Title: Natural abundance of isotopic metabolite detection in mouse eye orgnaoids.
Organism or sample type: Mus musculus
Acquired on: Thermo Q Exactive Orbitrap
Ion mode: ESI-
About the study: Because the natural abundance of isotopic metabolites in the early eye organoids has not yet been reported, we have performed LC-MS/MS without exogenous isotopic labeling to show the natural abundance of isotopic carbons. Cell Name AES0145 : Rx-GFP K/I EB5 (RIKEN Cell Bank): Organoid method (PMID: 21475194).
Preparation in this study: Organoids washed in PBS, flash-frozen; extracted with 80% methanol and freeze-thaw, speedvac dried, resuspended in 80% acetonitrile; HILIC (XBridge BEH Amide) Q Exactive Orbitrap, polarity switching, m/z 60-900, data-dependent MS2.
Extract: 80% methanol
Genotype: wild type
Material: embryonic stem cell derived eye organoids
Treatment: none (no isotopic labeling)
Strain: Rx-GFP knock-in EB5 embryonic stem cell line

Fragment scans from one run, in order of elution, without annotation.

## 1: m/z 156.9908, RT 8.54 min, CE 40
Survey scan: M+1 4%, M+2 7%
"89.0542","1"|"79.8181","1"|"73.7789","1"|"59.0137","100"

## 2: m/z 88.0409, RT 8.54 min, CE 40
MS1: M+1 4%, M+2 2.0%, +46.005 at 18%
"88.0408","100"|"85.0390","1"|"84.2464","2"|"80.5630","1"|"57.3696","1"

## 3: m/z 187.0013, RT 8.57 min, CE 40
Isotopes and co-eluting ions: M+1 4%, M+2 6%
"89.0249","100"

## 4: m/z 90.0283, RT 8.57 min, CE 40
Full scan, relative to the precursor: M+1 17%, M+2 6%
"90.0284","100"|"88.0129","2"|"72.0171","2"|"58.2500","1"|"53.6789","1"|"52.3728","1"

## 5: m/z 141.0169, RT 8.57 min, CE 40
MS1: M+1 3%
"141.0172","1"|"59.0137","100"

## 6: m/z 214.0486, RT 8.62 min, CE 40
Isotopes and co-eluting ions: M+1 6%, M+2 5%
"116.0716","100"|"59.0137","2"

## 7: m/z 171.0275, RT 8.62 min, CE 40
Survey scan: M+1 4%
"89.0249","100"

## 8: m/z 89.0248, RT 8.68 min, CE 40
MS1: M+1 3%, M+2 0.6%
"89.0249","100"|"71.0138","3"|"62.9160","2"

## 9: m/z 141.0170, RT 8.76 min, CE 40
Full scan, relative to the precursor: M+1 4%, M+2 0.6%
"120.4537","1"|"98.4759","1"|"89.1150","1"|"59.0137","100"

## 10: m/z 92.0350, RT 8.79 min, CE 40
"92.0351","100"|"81.9839","2"|"64.5979","2"|"51.7965","2"

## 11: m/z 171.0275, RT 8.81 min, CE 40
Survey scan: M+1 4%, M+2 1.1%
"89.0248","100"|"59.0137","1"

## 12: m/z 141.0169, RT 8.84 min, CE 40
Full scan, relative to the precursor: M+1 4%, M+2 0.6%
"72.2548","2"|"60.0171","96"|"59.0137","100"|"58.2997","1"|"57.5909","1"|"54.6565","1"

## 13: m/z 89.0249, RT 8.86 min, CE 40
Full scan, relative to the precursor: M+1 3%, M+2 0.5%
"89.0249","100"|"86.9131","3"|"81.9689","3"|"71.0139","5"|"59.0136","12"

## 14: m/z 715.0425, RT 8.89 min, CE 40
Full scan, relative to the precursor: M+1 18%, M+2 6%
"223.0199","2"|"141.0170","100"|"59.0136","25"

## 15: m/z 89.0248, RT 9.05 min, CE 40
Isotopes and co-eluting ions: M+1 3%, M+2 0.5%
"89.0249","100"|"80.7659","4"|"71.0138","5"|"64.1425","4"|"59.0137","19"|"56.4604","3"

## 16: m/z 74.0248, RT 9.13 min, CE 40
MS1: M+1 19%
"74.0248","100"|"57.9930","2"|"57.7661","1"|"56.8459","1"

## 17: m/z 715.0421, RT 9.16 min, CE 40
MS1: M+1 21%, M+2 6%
"223.0198","2"|"141.0170","100"|"59.0136","26"

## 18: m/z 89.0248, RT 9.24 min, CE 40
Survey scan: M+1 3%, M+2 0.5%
"89.0249","100"|"72.9591","2"|"71.0138","5"|"59.0137","16"

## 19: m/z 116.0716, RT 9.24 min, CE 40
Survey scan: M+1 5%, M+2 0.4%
"116.0716","100"|"110.3103","2"|"87.4814","1"|"57.0789","1"

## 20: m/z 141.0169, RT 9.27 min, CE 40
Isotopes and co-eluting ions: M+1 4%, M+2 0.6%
"117.2839","1"|"94.4495","1"|"82.1715","2"|"81.5113","1"|"62.2799","1"|"60.9198","1"|"60.0171","92"|"59.0137","100"|"52.5231","1"

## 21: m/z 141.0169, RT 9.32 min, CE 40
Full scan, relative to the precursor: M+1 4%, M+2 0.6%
"98.8720","1"|"59.0137","100"

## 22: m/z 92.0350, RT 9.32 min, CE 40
"92.0351","100"|"78.6099","2"|"73.4367","2"|"66.5656","2"|"61.0204","2"

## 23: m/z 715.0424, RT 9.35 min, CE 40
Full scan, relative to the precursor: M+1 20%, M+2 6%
"223.0201","2"|"141.0170","100"|"59.0136","25"

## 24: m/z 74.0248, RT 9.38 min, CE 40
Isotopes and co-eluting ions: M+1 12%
"74.0248","100"|"63.8075","2"

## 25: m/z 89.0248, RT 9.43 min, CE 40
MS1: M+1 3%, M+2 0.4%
"89.0249","100"|"77.2891","2"|"71.0137","2"|"65.6367","2"|"61.0309","2"

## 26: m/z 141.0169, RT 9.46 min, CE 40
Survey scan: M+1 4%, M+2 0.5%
"96.9931","1"|"73.4914","1"|"73.1089","1"|"64.8557","1"|"60.0170","99"|"59.0137","100"|"58.5122","1"|"53.6629","1"

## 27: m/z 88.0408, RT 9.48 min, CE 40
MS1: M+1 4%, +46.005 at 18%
"88.0408","100"|"83.0483","2"|"68.3356","2"|"56.9207","1"|"52.5065","1"|"51.8857","1"|"51.6618","1"

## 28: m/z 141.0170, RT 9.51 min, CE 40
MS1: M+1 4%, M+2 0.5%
"59.0137","100"

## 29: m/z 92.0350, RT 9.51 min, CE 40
"92.0351","100"|"90.5332","2"|"66.9065","2"|"63.7595","2"|"57.8775","2"|"57.1265","2"

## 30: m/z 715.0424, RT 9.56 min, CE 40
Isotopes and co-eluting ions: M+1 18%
"223.0201","2"|"141.0170","100"|"59.0136","25"

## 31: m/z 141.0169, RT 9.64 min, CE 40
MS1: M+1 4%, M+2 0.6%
"104.9798","1"|"98.1216","2"|"60.0171","93"|"59.0137","100"|"50.0154","1"

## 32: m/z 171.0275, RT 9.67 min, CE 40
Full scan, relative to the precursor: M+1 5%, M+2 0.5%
"89.0249","100"

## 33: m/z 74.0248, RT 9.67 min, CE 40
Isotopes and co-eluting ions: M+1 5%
"74.0248","100"|"58.4497","1"

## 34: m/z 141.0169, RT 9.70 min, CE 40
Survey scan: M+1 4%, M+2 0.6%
"59.0137","100"

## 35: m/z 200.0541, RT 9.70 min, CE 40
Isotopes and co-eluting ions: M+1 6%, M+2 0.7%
"118.0510","100"|"74.0248","49"

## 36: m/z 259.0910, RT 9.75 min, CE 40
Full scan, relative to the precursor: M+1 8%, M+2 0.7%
"118.0510","100"|"74.0248","39"

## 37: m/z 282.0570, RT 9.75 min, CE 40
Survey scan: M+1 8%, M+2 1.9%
"200.0543","2"|"118.0509","100"|"74.0248","16"|"59.0136","2"

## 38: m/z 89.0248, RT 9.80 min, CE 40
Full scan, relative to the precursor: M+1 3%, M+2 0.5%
"89.0248","100"|"76.9115","3"|"71.0138","3"|"63.2143","3"|"50.3204","3"

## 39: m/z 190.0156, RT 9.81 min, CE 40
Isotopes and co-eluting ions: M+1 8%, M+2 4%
"109.0158","60"|"108.0127","96"|"64.9701","28"|"63.9623","100"|"59.0136","66"

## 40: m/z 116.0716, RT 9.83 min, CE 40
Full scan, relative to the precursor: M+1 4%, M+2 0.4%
"116.0717","100"|"80.3919","1"

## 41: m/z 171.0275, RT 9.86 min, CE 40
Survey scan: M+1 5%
"89.0249","100"|"88.0409","1"

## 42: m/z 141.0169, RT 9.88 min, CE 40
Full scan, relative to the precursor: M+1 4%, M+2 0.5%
"127.1201","1"|"118.8252","1"|"59.0136","100"|"55.2098","1"

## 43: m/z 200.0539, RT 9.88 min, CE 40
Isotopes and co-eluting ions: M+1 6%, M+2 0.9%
"118.0509","100"|"99.0066","1"|"74.0248","49"

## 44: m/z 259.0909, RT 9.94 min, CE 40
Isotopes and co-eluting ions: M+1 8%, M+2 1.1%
"118.0509","100"|"74.0248","36"

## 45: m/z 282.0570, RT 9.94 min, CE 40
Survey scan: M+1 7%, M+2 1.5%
"200.0538","1"|"118.0509","100"|"74.0248","15"|"59.0137","2"

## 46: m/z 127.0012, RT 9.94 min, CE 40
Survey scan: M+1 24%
"111.0452","46"|"99.0474","48"|"98.0441","100"|"89.0251","83"|"86.0439","48"|"85.0302","44"

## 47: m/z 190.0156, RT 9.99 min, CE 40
"109.0158","66"|"76.9295","31"|"63.9625","88"|"59.0137","100"|"57.9059","27"

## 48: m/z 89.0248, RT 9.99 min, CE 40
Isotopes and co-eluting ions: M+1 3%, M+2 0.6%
"89.0248","100"|"87.0089","3"|"77.8735","2"|"56.0096","2"|"54.0245","2"

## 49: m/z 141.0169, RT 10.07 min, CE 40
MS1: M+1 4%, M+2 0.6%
"59.0137","100"

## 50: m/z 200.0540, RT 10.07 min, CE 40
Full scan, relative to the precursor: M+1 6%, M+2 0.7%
"166.3033","1"|"118.0509","100"|"91.8393","1"|"75.5691","1"|"74.0248","52"

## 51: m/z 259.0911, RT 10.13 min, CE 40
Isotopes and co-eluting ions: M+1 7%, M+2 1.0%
"140.0333","1"|"118.0509","100"|"74.0248","35"

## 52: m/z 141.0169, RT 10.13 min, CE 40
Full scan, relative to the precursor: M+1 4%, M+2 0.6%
"134.1091","2"|"81.0439","1"|"77.9658","2"|"66.0425","1"|"64.9832","1"|"60.0170","100"|"59.0136","98"

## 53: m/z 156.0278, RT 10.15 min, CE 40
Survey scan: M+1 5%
"74.0248","100"|"59.0136","9"

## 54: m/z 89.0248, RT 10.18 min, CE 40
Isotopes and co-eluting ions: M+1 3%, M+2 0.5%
"89.0249","100"|"87.0088","3"|"71.0141","3"|"71.0065","2"

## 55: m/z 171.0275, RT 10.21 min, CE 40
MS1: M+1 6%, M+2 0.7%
"89.0249","100"|"74.0249","2"

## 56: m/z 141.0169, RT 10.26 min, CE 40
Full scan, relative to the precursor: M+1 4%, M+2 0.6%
"59.0137","100"

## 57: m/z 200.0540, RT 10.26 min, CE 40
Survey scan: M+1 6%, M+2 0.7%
"118.0510","100"|"74.0248","53"

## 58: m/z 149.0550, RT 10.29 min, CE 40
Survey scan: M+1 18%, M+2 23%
"105.8960","55"|"101.1269","52"|"101.0250","85"|"89.0248","100"|"71.0139","75"|"59.0137","81"

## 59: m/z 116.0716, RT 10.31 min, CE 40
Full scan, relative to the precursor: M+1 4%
"74.0248","100"|"65.2498","1"

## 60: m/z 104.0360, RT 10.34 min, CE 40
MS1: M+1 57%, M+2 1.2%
"104.0360","37"|"75.0362","1"|"74.0248","100"

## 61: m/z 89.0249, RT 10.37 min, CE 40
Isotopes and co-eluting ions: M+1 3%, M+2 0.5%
"89.0248","100"|"57.5738","2"

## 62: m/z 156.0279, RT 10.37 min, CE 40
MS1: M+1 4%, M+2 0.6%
"74.0248","100"|"59.0136","8"

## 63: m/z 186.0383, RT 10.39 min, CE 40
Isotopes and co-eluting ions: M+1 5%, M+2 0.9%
"104.0359","100"|"89.0251","2"|"74.0248","24"

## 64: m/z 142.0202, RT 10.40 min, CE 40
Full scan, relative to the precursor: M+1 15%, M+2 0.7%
"102.0872","2"|"77.0065","1"|"60.0170","100"|"59.0137","95"

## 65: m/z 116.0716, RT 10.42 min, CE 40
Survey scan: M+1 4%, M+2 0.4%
"116.0716","100"|"99.7909","1"|"78.0250","1"|"74.7164","1"|"72.7750","1"|"66.3228","2"|"59.5122","1"|"52.9408","1"

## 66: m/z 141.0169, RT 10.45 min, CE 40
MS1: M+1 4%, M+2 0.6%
"138.3391","1"|"125.1721","1"|"123.2596","1"|"110.4034","1"|"59.0137","100"

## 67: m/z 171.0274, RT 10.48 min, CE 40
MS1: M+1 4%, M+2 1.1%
"151.7125","1"|"89.0249","100"|"74.0247","2"

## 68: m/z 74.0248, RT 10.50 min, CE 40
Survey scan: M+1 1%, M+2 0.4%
"74.0249","100"|"60.0936","1"

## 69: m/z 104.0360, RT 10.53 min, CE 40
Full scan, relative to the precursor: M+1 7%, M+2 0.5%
"104.0359","36"|"74.0248","100"|"72.0091","1"|"67.2998","1"

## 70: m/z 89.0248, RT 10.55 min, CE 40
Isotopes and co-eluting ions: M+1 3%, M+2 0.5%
"89.0249","100"|"71.0138","2"

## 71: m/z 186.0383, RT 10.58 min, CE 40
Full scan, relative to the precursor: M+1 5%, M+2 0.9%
"104.0360","100"|"74.0248","23"

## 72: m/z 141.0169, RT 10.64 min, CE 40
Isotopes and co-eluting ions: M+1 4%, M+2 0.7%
"79.8916","1"|"59.0137","100"

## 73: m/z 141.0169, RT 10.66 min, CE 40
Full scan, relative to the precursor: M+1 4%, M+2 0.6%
"89.8153","2"|"75.4835","2"|"60.0170","100"|"59.0136","97"|"54.4883","2"

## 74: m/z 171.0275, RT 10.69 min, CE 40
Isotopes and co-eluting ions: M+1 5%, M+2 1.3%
"89.0249","100"

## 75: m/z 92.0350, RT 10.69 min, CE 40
"92.0351","100"|"90.0195","2"|"85.0388","2"|"74.0242","2"|"68.9961","2"|"61.0205","2"

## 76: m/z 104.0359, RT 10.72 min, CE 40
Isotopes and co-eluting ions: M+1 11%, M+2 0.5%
"104.0359","33"|"74.0248","100"|"72.0091","2"

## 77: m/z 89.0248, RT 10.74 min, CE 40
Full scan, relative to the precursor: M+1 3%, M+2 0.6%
"89.0249","100"|"80.2979","3"|"70.1917","2"|"65.7323","2"|"51.1478","2"|"50.8960","2"

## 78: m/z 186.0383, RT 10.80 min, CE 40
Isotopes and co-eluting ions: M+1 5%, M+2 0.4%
"104.0360","100"|"74.0248","22"

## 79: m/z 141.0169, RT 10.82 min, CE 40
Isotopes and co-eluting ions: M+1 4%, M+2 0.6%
"106.7406","1"|"59.0137","100"

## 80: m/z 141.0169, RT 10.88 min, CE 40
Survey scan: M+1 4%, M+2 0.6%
"91.5439","1"|"70.0413","1"|"60.0171","100"|"59.0137","100"|"58.1974","1"|"56.3210","2"

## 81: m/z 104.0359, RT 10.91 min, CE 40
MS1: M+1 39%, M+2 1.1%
"104.0359","33"|"86.0163","1"|"75.0366","2"|"74.0248","100"

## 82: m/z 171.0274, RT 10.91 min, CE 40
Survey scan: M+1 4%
"89.0249","100"

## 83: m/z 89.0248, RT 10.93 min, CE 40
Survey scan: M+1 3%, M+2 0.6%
"89.0249","100"|"87.0092","2"|"71.5778","2"|"71.0137","3"|"64.6385","2"|"50.1425","2"

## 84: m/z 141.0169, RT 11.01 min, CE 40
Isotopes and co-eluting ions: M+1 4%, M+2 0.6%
"91.8343","1"|"59.0137","100"

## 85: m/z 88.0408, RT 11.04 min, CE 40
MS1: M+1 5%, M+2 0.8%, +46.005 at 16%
"88.0408","100"|"71.0136","1"|"62.1874","1"|"59.1451","1"|"58.6429","1"|"52.3546","1"|"52.2800","1"

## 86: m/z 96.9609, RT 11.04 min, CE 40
"96.9610","100"|"79.9576","3"|"78.9593","1"

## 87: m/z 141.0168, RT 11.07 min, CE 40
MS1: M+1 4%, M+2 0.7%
"98.2942","2"|"60.0171","100"|"59.0137","97"|"57.0471","1"

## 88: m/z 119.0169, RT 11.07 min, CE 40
"88.0409","36"|"75.1448","22"|"70.0298","100"|"55.3402","18"|"53.2163","17"

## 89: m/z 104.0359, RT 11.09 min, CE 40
"104.0359","37"|"76.0397","2"|"75.0364","4"|"74.0248","100"|"61.0205","2"

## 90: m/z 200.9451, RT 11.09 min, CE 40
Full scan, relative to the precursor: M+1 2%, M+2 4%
"200.9453","6"|"118.9421","25"|"89.0248","1"|"59.0137","100"

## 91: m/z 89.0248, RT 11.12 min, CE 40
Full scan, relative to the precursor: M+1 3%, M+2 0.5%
"89.0249","100"|"75.4638","2"|"67.1824","2"|"56.1137","2"|"54.8825","2"|"54.1823","2"|"54.0738","2"|"51.1027","2"
